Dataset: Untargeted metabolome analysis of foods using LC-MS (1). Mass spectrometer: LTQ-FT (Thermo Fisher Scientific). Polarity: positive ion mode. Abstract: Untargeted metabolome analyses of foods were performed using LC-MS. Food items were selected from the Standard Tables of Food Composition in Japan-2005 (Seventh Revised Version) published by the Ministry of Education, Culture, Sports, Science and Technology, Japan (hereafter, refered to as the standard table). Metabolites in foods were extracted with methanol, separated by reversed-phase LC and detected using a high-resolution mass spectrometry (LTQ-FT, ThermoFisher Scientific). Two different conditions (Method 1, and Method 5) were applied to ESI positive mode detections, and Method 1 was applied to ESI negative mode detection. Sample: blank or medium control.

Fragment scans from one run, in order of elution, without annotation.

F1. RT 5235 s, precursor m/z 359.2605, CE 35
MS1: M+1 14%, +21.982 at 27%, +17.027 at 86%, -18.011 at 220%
m/z 341.3615|100 251.3130|23 138.9951|8 265.0799|7 281.2043|4 310.2327|3

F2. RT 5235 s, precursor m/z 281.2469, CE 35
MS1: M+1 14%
m/z 263.1999|100 245.2445|82 217.1214|10 223.2062|10 239.2974|10 135.1782|8 148.9291|8 124.9413|7 122.9672|7 182.9845|6 219.2048|6 133.1163|6 221.1804|6 105.0578|5

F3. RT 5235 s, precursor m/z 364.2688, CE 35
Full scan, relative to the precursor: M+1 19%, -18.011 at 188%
m/z 346.1637|100 347.1269|39 319.0494|21 149.1507|20 319.9420|17 315.0256|16 341.9953|12 333.2538|10 137.0553|10 201.2074|8 180.9365|7 300.0349|7 174.9818|6 159.1198|6

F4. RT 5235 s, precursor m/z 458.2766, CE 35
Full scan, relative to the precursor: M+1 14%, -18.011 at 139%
m/z 440.2753|100 412.1819|72 421.4452|44 202.8427|30 283.2764|23 396.1987|21 409.2820|16 327.8795|16 222.8007|15 427.1792|15 235.0480|15 227.1056|14 448.8180|14 368.9547|12

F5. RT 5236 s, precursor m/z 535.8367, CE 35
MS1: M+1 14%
m/z 518.3691|100 389.2740|51 475.3745|47 489.2286|45 436.7217|35 512.9714|35 485.8556|26 492.1209|26 435.5250|23 517.4388|22 313.7529|17 459.1448|10

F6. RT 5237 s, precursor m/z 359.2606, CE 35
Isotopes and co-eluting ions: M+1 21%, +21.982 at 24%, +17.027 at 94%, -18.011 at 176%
m/z 341.2763|100 265.2717|18 247.0773|8 187.1456|5 323.1570|5

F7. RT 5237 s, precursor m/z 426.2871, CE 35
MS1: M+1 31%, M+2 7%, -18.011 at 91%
m/z 408.0689|100 409.0721|59 148.9155|50 367.3620|42 365.9670|40 281.3501|37 314.1312|24 339.0573|23 197.1222|22 377.8987|19 227.9998|18 381.3799|14 332.2977|12 336.9209|9

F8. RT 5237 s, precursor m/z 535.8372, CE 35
m/z 517.3344|100 462.2404|95 347.4227|63 489.6548|56 264.9695|53 312.6606|49 431.2643|48 518.2367|48 475.1024|47 519.2194|36 341.2736|33 372.0983|29 313.2791|27 525.6175|27

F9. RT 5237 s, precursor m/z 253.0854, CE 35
m/z 235.1426|100 150.9341|35 225.1229|14 207.2350|13 98.8596|11 168.9280|11 165.0476|7 147.0911|6 125.0981|6 183.1672|5 151.8479|5 152.8781|5 82.9395|3 191.0585|3

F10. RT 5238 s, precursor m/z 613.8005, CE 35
m/z 577.6472|100 564.5588|88 555.2312|85 537.0382|75 597.6484|64 427.7245|52 364.9713|50 402.3906|47 355.1356|47 251.3022|44 596.3912|39 597.0357|25 381.7488|25 595.3463|23

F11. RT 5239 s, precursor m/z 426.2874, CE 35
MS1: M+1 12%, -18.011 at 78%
m/z 408.4298|100 250.8856|36 284.0244|29 223.1157|23 279.8793|21 215.2502|13 367.4026|11 345.3991|10 340.1177|7 305.7083|7 409.2931|5 155.9801|4

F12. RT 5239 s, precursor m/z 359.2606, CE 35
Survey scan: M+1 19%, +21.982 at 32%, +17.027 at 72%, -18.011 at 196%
m/z 341.2493|100 251.2585|18 265.2452|8 247.1460|6

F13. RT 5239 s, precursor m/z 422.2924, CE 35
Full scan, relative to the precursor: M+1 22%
m/z 386.8750|100 265.2270|73 422.2968|68 404.1475|58 257.1263|54 391.3326|43 369.3746|41 373.2889|41 281.1431|36 241.1958|35 357.4295|33 368.3504|32 363.2288|22 285.3475|20

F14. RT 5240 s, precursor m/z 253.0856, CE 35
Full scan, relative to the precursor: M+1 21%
m/z 235.1702|100 217.2617|29 150.9443|26 225.0962|16 209.1860|11 207.1067|9 195.2152|7 176.9293|7 163.0828|7 212.0689|6 232.0351|6 121.0441|6 179.1430|6 136.8902|5

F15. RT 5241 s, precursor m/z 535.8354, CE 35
m/z 313.1514|100 499.5213|77 406.7888|70 517.2397|59 343.3353|58 504.4014|30 486.1044|26

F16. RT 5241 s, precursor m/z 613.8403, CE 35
m/z 577.7680|100 554.1674|77 357.1273|70 595.7601|65 480.6951|61 458.1816|61 455.2736|56 398.3695|53 283.3481|50 437.1678|49 351.3715|49 507.9532|42 473.4314|39 524.7328|38

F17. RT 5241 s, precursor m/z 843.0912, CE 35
m/z 741.8491|100 544.2158|85 825.3062|70 585.8870|51 806.5143|49 689.5439|33

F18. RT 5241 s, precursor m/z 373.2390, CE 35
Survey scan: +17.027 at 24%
m/z 355.2990|100 279.1889|29 281.2689|24 265.1793|9 172.9713|6 146.9100|6 337.1461|6 273.1912|5 309.9344|4 341.3107|4 229.0697|4 283.2966|4 323.6696|3 331.9433|3

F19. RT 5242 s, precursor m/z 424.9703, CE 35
m/z 390.0341|100 406.4380|63 296.0678|61 324.9403|54 375.4357|50 401.8156|46 379.1297|44 394.2759|40 389.0905|39 378.2592|38 407.8650|32 337.2594|31 313.0482|31 407.1280|26

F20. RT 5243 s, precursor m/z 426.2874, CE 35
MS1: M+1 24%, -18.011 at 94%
m/z 408.2210|100 390.2951|24 409.2769|23 391.0540|23 407.4784|22 281.2062|19 146.9768|11 411.3635|11 378.7621|10 393.7775|9 239.0887|9 398.3418|9 191.1524|8 338.2794|8

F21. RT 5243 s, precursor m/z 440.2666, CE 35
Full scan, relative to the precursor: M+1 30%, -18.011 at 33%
m/z 421.8957|100 404.4314|29 353.2369|26 422.9395|22 273.0229|22 173.0681|20 278.8015|20 315.2896|18 409.4835|17 341.1173|15 334.3483|15 262.9838|15 145.1346|15 411.9749|13

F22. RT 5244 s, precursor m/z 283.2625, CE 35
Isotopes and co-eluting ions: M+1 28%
m/z 265.2650|100 247.2664|35 177.0737|12 213.0551|10 149.1551|7 225.1763|7 241.1790|7 135.0548|6 151.0658|6 155.0975|6 100.9598|5 165.1076|5 239.1595|5 122.9705|5

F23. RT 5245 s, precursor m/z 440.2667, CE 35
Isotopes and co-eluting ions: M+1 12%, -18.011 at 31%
m/z 421.9211|100 422.9798|37 386.7247|28 346.2843|20 412.4594|20 136.9557|15 396.4057|15 399.4765|12 381.4237|11 408.3384|11 195.0700|10 335.2133|10 431.1530|10 281.2573|9

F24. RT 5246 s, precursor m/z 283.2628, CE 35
m/z 265.3137|100 247.2218|27 149.0944|11 225.1245|10 223.1662|10 183.1063|8 121.0400|7 239.2278|7 209.2625|6 177.0507|5 237.0500|4 116.9976|4 88.9920|4 163.1677|4

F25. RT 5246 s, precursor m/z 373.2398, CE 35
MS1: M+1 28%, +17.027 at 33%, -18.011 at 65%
m/z 355.2539|100 279.2705|24 337.6550|18 355.9442|16 173.2031|13 160.9549|13 147.0969|12 319.2094|10 300.1504|10 294.3232|10 363.8786|9 281.2061|8 341.1812|8 341.9526|6

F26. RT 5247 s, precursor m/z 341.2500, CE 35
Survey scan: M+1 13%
m/z 323.2881|100 247.2196|9 299.2818|7 134.9901|5

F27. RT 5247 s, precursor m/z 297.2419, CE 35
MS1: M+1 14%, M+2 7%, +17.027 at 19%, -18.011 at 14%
m/z 279.2605|100 239.1477|9 197.1771|7 261.2552|6 183.0657|5 225.0895|5 251.2827|5 237.2691|4 203.2008|4 178.9626|3 221.1151|3

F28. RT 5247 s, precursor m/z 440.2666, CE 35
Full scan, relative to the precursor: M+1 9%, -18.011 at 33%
m/z 422.2512|100 404.9034|34 383.1140|25 394.1745|19 279.3452|13 281.2894|13 379.2291|12 423.3411|12 309.3134|11 163.1044|10 413.0229|10 171.0326|10 411.0729|10 254.1339|10

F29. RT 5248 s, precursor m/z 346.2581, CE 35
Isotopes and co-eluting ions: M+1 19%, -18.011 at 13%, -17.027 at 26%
m/z 328.3167|100 279.3152|83 329.2412|44 297.0888|34 327.6901|34 261.2605|26 227.2616|20 169.0276|19 127.0946|18 300.2696|17 151.1104|15 157.1249|14 235.2834|13 209.1686|13

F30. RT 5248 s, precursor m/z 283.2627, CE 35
m/z 265.2961|100 247.2295|29 227.2131|14 153.2014|13 241.1116|13 189.2138|10 147.1359|7 109.0804|6 224.9288|5 139.1765|4 241.7884|4 239.2758|4 181.2225|4
